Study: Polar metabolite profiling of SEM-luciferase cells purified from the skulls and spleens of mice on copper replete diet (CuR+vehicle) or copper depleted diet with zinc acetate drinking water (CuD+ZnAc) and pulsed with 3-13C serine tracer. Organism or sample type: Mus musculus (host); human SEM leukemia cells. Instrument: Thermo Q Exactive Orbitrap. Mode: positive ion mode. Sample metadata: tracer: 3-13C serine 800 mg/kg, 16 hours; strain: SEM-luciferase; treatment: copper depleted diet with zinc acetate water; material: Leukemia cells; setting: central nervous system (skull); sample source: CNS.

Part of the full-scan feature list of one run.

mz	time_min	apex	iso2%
126.102	1.63	1.1e6	-
71.939	1.63	9.3e5	-
87.091	1.63	9.3e5	-
125.090	1.65	7.7e5	-
904.563	1.67	3.9e6	22
790.529	1.67	3.1e6	-
627.501	1.67	1.5e6	17
788.514	1.67	1.4e6	-
812.513	1.67	1.2e6	-
909.518	1.67	8.8e5	31
836.515	1.67	8.2e5	-
752.527	1.75	3.2e6	-
744.520	1.75	2.1e6	-
836.586	1.75	1.7e6	-
724.495	1.75	9.8e5	-
760.553	1.77	2.5e7	-
786.569	1.77	2.0e7	-
788.584	1.77	1.4e7	12
810.569	1.77	1.2e7	-
758.537	1.77	9.0e6	-
784.553	1.77	8.5e6	-
808.553	1.77	5.5e6	-
783.541	1.77	4.4e6	-
768.522	1.77	4.1e6	-
834.569	1.77	2.0e6	-
832.553	1.77	1.7e6	-
807.541	1.77	1.4e6	-
766.505	1.77	1.4e6	-
768.558	1.77	1.1e6	-
706.505	1.77	1.1e6	-
763.566	1.77	9.8e5	-
838.601	1.77	8.5e5	26
742.505	1.77	8.4e5	-
797.593	1.77	8.3e5	-
84.509	1.77	7.7e5	-
98.071	1.79	2.3e6	-
311.173	1.83	5.9e6	-
356.226	1.83	5.0e6	-
762.560	1.83	3.4e6	-
734.535	1.83	2.9e6	12
